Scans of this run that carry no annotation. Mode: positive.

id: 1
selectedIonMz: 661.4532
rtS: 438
mz: [151.1602, 179.9433, 204.1743, 221.1477, 274.9774, 291.2450, 385.1523, 391.3015, 393.8807, 404.1020, 440.2057, 481.1358, 537.4064, 551.3228, 615.4396, 622.2294, 659.7723, 661.4453]
intensity: [11, 9, 9, 11, 10, 9, 10, 10, 9, 10, 13, 9, 9, 12, 15, 9, 10, 100]

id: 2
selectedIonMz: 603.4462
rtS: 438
mz: [134.0868, 152.1038, 177.1270, 203.1773, 246.1501, 302.0602, 370.2211, 397.2693, 456.3428, 463.3468, 479.2516, 517.3574, 537.3890, 538.4006, 539.3801, 545.4340, 551.9986, 603.4388]
intensity: [21, 19, 31, 19, 21, 18, 23, 20, 21, 18, 18, 22, 100, 49, 23, 19, 19, 54]

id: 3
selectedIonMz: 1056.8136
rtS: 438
mz: [369.2059, 537.3933, 538.1898, 538.3971, 539.1880, 539.2379, 539.3938, 540.3957, 541.3966, 542.3872, 543.3698, 543.8693, 544.3647, 544.8531, 545.3721]
intensity: [1, 100, 1, 99, 1, 1, 66, 17, 4, 1, 3, 2, 2, 1, 1]

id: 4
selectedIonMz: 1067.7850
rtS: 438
mz: [125.1331, 127.1450, 143.0205, 153.0995, 219.1425, 251.9168, 537.3966, 538.3914, 539.3902, 549.8683, 551.4071, 553.2469, 553.3680, 553.4377, 554.2683, 554.3794, 555.3646, 652.3553]
intensity: [20, 22, 65, 26, 22, 23, 100, 22, 20, 28, 64, 36, 80, 26, 36, 39, 19, 21]

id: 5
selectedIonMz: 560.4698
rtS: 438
mz: [107.0884, 135.1167, 165.1642, 203.1489, 249.1665, 269.1992, 295.1814, 301.1339, 347.2335, 348.3544, 380.3434, 400.1984, 413.4094, 414.2273, 428.2054, 486.6920, 551.4236, 557.3283]
intensity: [100, 60, 52, 82, 56, 87, 94, 86, 60, 55, 60, 64, 61, 58, 56, 66, 55, 61]

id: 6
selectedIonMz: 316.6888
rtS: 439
mz: [114.0104, 116.0102, 120.1083, 131.0846, 133.0999, 141.0226, 142.0271, 144.9581, 148.9512, 161.0868, 180.9754, 182.0883, 198.9664, 213.1324, 214.1564, 225.1437, 234.9967, 266.0214]
intensity: [38, 36, 33, 36, 61, 100, 70, 35, 46, 37, 33, 33, 36, 37, 37, 37, 35, 43]

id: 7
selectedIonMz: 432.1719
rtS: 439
mz: [92.9292, 105.0752, 110.0022, 120.9801, 127.0084, 128.0135, 135.0842, 141.9800, 142.9844, 157.9688, 159.9469, 173.9467, 191.9616, 204.0292, 302.0947, 417.1488, 429.3241, 430.2876]
intensity: [10, 9, 11, 8, 100, 15, 8, 17, 23, 24, 12, 9, 17, 8, 9, 9, 9, 8]

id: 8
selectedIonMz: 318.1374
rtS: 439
mz: [57.9244, 91.0546, 106.0548, 114.0089, 116.0089, 126.9497, 133.0983, 141.0178, 142.0179, 143.0138, 143.0830, 144.9617, 161.0969, 195.9291, 234.9949, 255.0189, 261.0390, 286.1653]
intensity: [19, 23, 33, 38, 24, 19, 27, 100, 22, 21, 20, 19, 29, 18, 23, 21, 18, 19]

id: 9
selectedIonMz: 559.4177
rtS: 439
mz: [115.0240, 133.0608, 140.1437, 142.8260, 170.0937, 173.1365, 301.2047, 302.2192, 312.1258, 397.1699, 403.3459, 415.2769, 433.2903, 437.2018, 448.9617, 473.3378, 548.5853, 559.4119]
intensity: [14, 15, 15, 16, 12, 14, 15, 13, 12, 15, 16, 13, 12, 12, 15, 12, 12, 100]

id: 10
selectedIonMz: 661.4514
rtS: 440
mz: [148.9706, 157.0989, 182.0587, 185.1168, 208.0977, 355.2306, 383.1421, 390.1603, 496.0583, 516.8270, 546.4476, 569.2936, 607.3844, 619.3726, 626.8948, 658.0554, 659.9254, 661.4482]
intensity: [19, 24, 23, 18, 31, 19, 33, 19, 17, 24, 17, 16, 23, 17, 19, 21, 26, 100]

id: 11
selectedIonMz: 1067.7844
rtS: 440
mz: [143.0136, 250.9635, 282.2529, 313.1823, 346.6623, 385.1737, 461.3907, 537.3964, 538.3861, 539.3983, 551.3531, 551.4037, 552.8880, 553.2582, 553.3718, 554.3779, 555.0625, 810.6016]
intensity: [27, 17, 20, 30, 19, 19, 18, 83, 19, 18, 20, 41, 19, 25, 100, 71, 21, 17]

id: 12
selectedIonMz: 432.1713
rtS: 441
mz: [87.0391, 109.1058, 110.0006, 110.0141, 111.0121, 112.0231, 127.0077, 129.0007, 141.9795, 144.9746, 157.9692, 173.9427, 196.1071, 212.1394, 216.1324, 239.1583, 245.0143, 303.8021]
intensity: [26, 22, 22, 25, 17, 22, 100, 19, 18, 16, 20, 21, 17, 18, 17, 19, 22, 19]

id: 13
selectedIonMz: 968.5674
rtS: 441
mz: [46.0308, 148.9894, 149.9912, 150.9782, 169.0437, 182.9726, 196.0681, 260.1261, 301.2196, 344.1437, 373.9263, 452.1719, 454.1552, 455.1477, 456.1496, 457.2607, 537.3993, 538.3820]
intensity: [13, 70, 24, 13, 15, 13, 14, 16, 13, 24, 16, 16, 100, 29, 20, 19, 53, 15]

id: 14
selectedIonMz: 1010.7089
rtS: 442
mz: [143.0091, 260.1167, 269.8328, 362.4315, 419.2589, 424.1371, 463.4104, 475.0811, 488.8893, 495.2559, 496.2928, 497.2946, 498.2962, 537.3918, 537.5092, 538.3951, 539.3973, 540.3859]
intensity: [2, 1, 2, 2, 2, 2, 2, 2, 2, 2, 42, 18, 4, 100, 3, 38, 11, 2]

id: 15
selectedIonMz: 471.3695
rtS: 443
mz: [77.0594, 147.1114, 174.0489, 195.0940, 224.1261, 249.8672, 250.0627, 251.0705, 306.1231, 307.1290, 327.9335, 361.3751, 362.1878, 383.2441, 458.2703, 469.2084, 469.4369, 471.3626]
intensity: [16, 27, 16, 15, 15, 17, 63, 17, 79, 25, 15, 15, 53, 14, 15, 16, 19, 100]

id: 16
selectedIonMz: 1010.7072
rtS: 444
mz: [144.0179, 147.1181, 230.9596, 297.1270, 330.2050, 332.1465, 337.3429, 370.2184, 479.6701, 493.3071, 494.5614, 496.2949, 497.2938, 537.3961, 538.3982, 539.3968, 556.3890, 594.6835]
intensity: [11, 11, 9, 10, 10, 10, 11, 9, 13, 10, 11, 83, 20, 100, 82, 20, 10, 14]

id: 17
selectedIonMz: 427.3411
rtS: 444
mz: [105.0937, 123.1197, 161.1070, 171.1884, 214.8882, 217.1847, 228.0950, 268.0901, 268.1618, 283.2270, 283.2604, 394.3074, 422.8229, 423.3224, 424.1828, 424.4164, 425.3313, 425.3806]
intensity: [59, 74, 72, 47, 84, 72, 69, 53, 48, 62, 69, 60, 47, 59, 100, 52, 64, 55]

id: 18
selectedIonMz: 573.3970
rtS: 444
mz: [95.0868, 105.0712, 114.0102, 133.1045, 143.0119, 168.9354, 184.0758, 205.1938, 240.9196, 240.9639, 241.9649, 286.9674, 303.2999, 409.1562, 527.4012, 569.8260, 571.3569, 571.4927]
intensity: [56, 64, 42, 100, 67, 95, 53, 63, 45, 74, 59, 58, 42, 63, 55, 48, 55, 46]

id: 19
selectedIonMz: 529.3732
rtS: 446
mz: [89.0038, 105.0004, 115.0181, 143.0144, 146.9902, 177.0171, 202.1319, 303.1025, 345.2057, 389.3513, 401.2664, 407.2170, 445.3679, 459.6869, 514.3329, 526.8576, 527.8174, 529.3701]
intensity: [33, 61, 14, 80, 14, 16, 17, 16, 15, 14, 15, 16, 14, 14, 14, 16, 17, 100]

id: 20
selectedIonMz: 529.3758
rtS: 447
mz: [60.9767, 104.9990, 115.0221, 143.0166, 143.0344, 161.0187, 188.0998, 200.8578, 203.1151, 216.9825, 369.1970, 418.2478, 484.3637, 487.4173, 526.3327, 526.8945, 527.4794, 529.3684]
intensity: [34, 100, 24, 86, 24, 23, 21, 20, 27, 31, 21, 21, 22, 20, 20, 24, 25, 85]

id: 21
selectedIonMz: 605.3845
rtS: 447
mz: [117.0847, 136.1158, 215.2708, 223.0969, 240.2654, 339.2877, 347.1411, 390.2947, 409.2642, 461.9303, 471.2683, 522.4039, 530.4778, 537.3919, 538.4059, 603.4144, 603.4578, 603.5653]
intensity: [16, 21, 17, 19, 17, 17, 17, 22, 17, 18, 19, 25, 28, 100, 49, 16, 16, 16]

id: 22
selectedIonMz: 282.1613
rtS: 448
mz: [105.0422, 105.0545, 105.0700, 106.0580, 107.0481, 119.0843, 119.8838, 120.0554, 135.0793, 144.0769, 183.0771, 184.1107, 223.1131, 226.0965, 227.0983, 240.1758, 250.1195, 282.1576]
intensity: [24, 27, 22, 27, 35, 37, 21, 67, 31, 23, 25, 21, 23, 100, 27, 25, 23, 22]

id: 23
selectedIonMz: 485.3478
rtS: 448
mz: [110.0958, 138.9823, 144.0753, 161.1219, 182.0992, 195.0750, 232.1016, 264.8477, 276.1605, 285.2002, 325.1611, 330.1076, 341.2036, 343.3430, 410.2511, 439.1355, 469.3215, 482.2479]
intensity: [78, 58, 73, 67, 80, 84, 47, 64, 91, 62, 84, 73, 100, 84, 75, 71, 73, 62]

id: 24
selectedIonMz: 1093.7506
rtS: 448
mz: [122.9343, 219.1751, 240.9587, 242.9596, 330.2088, 341.8178, 409.1476, 411.1410, 412.1497, 537.4916, 577.2523, 577.3361, 578.3378, 579.3318, 580.3296, 580.3825, 582.3347, 584.3423]
intensity: [6, 5, 7, 9, 6, 5, 25, 20, 7, 6, 7, 100, 22, 56, 19, 5, 6, 5]

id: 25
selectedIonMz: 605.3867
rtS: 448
mz: [94.0687, 192.9928, 273.0338, 304.2645, 329.1139, 332.1285, 349.3064, 375.1986, 385.1878, 421.1632, 422.6758, 518.3583, 518.4353, 537.3860, 538.3983, 539.3874, 540.4073, 603.4111]
intensity: [28, 22, 18, 19, 17, 18, 17, 19, 21, 19, 35, 16, 30, 100, 70, 21, 31, 19]

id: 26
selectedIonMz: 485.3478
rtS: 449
mz: [171.0062, 191.1254, 207.1715, 219.1986, 253.1346, 305.1086, 332.1792, 356.1807, 369.2503, 383.1868, 447.3652, 477.4757, 477.5236, 483.3477]
intensity: [66, 41, 100, 98, 27, 90, 83, 93, 76, 98, 44, 39, 66, 59]

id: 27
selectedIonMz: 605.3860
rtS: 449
mz: [117.0911, 163.1497, 188.1488, 252.9763, 272.9252, 321.2036, 325.0964, 332.1103, 385.1681, 447.1842, 505.3849, 525.2507, 529.2954, 537.3925, 538.4012, 539.3966, 603.4049, 603.4502]
intensity: [33, 45, 34, 28, 33, 29, 28, 28, 33, 32, 35, 30, 35, 100, 69, 35, 30, 41]

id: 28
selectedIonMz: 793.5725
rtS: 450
mz: [112.0929, 176.1457, 183.0431, 194.8664, 216.9765, 261.1840, 278.2149, 280.1837, 294.1565, 329.0957, 385.1736, 387.1551, 451.2994, 534.3936, 538.3881, 544.3657, 731.3544, 793.5660]
intensity: [22, 25, 22, 24, 21, 18, 23, 18, 24, 19, 23, 17, 28, 26, 22, 25, 31, 100]

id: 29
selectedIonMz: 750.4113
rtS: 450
mz: [111.0858, 164.0764, 189.7712, 242.9546, 366.6656, 387.1981, 537.3886, 578.3625, 679.4830, 695.3672, 695.3867, 699.4572, 709.3809, 709.9611, 710.3886, 711.3743, 712.3674, 712.3997]
intensity: [14, 15, 16, 12, 12, 12, 21, 13, 16, 15, 13, 14, 100, 17, 71, 23, 16, 24]

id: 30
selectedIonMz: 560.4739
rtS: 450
mz: [162.9057, 217.9892, 218.1038, 225.0423, 232.1136, 234.9514, 247.1693, 307.1458, 329.1932, 385.2658, 389.3434, 419.3065, 429.2523, 433.1291, 455.4761, 515.3896, 557.3380, 558.4662]
intensity: [74, 79, 75, 100, 56, 53, 46, 53, 68, 42, 61, 61, 56, 67, 67, 68, 79, 53]

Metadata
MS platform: maXis
Preparation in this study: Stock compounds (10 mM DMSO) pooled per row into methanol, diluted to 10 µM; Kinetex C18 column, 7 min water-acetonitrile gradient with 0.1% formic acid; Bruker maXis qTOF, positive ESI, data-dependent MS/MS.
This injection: run type: standard; extract: methanol; dose: 10 µM
Dataset: NIH Pharmacologically Active Library
Repository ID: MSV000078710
